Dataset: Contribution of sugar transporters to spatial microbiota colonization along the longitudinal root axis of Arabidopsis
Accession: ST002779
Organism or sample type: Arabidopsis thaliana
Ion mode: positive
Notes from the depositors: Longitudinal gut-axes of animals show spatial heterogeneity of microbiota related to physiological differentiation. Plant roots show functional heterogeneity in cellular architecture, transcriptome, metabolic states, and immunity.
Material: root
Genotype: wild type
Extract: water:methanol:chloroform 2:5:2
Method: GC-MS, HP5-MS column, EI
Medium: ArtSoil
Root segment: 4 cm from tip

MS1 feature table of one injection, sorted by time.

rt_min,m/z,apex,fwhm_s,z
5.22,159.086,3.6e3,1,-
5.23,229.076,1.6e4,1,1
5.23,140.033,8.7e3,1,-
5.23,120.065,6.8e3,1,-
5.23,118.050,6.7e3,1,-
5.23,100.016,6.2e3,1,-
5.23,103.057,9.3e3,1,-
5.23,90.037,5.4e3,1,-
5.23,143.015,4.9e3,1,-
5.26,81.016,2.1e4,1,-
5.26,177.107,1.7e4,1,-
5.26,72.038,1.5e4,2,-
5.26,156.052,1.4e4,1,-
5.26,125.034,1.4e4,1,-
5.26,118.050,6.2e3,4,-
5.26,105.029,6.0e3,1,-
5.26,117.054,5.0e3,1,-
5.26,102.037,4.3e3,1,-
5.26,70.022,4.2e3,2,-
5.26,83.025,3.4e3,1,-
5.26,181.082,3.1e3,1,-
5.26,113.049,3.1e3,5,-
5.26,120.032,2.7e3,2,-
5.26,119.076,1.8e4,1,-
5.26,157.060,1.7e4,1,1
5.26,60.027,1.7e4,1,-
5.26,123.038,1.3e4,1,-
5.26,61.014,1.2e4,2,-
5.26,96.009,1.1e4,1,-
5.26,63.007,9.7e3,3,-
5.26,104.053,9.1e3,1,-
5.26,216.068,8.9e3,1,-
5.26,107.049,7.7e3,1,-
5.26,64.013,6.3e3,12,-
5.26,100.009,5.1e3,6,-
5.26,120.082,4.4e3,1,-
5.26,91.036,4.4e3,1,-
5.26,111.029,3.1e3,1,-
5.26,231.080,3.0e3,1,-
5.26,137.052,2.7e3,1,-
5.26,71.031,2.6e3,2,-
5.26,127.025,9.2e3,28,-
5.27,176.094,2.6e3,9,-
5.28,66.022,6.8e3,5,-
5.28,103.056,3.8e3,1,-
5.28,191.116,1.6e4,4,1
5.28,150.057,2.5e3,6,-
5.29,176.992,8.4e3,2,-
5.29,164.982,3.9e3,2,-
5.29,124.999,8.4e3,1,-
5.29,285.051,7.2e3,1,1
5.29,193.987,6.4e3,1,-
5.29,178.995,6.4e3,1,-
5.29,119.036,5.8e3,6,-
5.29,234.975,5.7e3,1,-
5.29,203.005,5.6e3,1,1
5.29,102.968,5.2e3,1,-
5.29,118.999,5.1e3,1,-
5.29,162.973,4.9e3,1,-
5.29,115.005,4.7e3,2,-
5.29,133.515,4.3e3,1,-
5.29,194.987,4.3e3,1,-
5.29,299.065,4.3e3,1,1
5.29,146.940,2.9e3,2,-
5.29,252.999,2.6e3,1,-
5.29,117.051,2.6e3,1,-
5.29,131.040,1.6e4,4,-
5.29,175.043,1.5e4,1,-
5.29,189.024,1.3e4,1,-
5.29,262.118,1.1e4,1,-
5.29,117.020,4.8e3,1,-
5.29,190.023,3.2e3,1,-
5.29,103.001,3.1e3,1,-
5.29,174.047,3.1e3,1,-
5.29,86.998,2.5e3,2,-
5.30,126.017,6.1e3,7,-
5.30,135.046,3.7e3,26,-
5.31,77.102,4.5e3,38,-
5.31,140.034,2.5e3,1,-
5.31,160.045,1.5e4,1,1
5.37,159.109,3.1e3,6,-
5.38,144.085,3.7e3,8,-
5.39,131.040,8.6e3,2,-
5.41,133.040,2.8e3,8,-
5.41,235.102,2.7e3,1,-
5.42,126.017,4.8e3,52,-
5.43,136.040,2.8e3,3,-
5.43,117.072,5.8e3,1,-
5.44,83.086,2.5e3,2,-
5.44,89.043,2.2e4,1,1
5.44,69.070,1.0e4,2,1
5.44,84.094,4.2e3,2,-
5.46,84.026,5.6e3,2,-
5.46,131.061,1.6e4,1,-
5.46,83.007,1.6e4,1,-
5.46,85.023,6.7e3,1,-
5.46,70.016,2.7e3,4,-
5.47,98.028,3.5e3,2,-
5.50,88.022,4.2e3,1,-
5.50,129.038,4.0e3,2,-
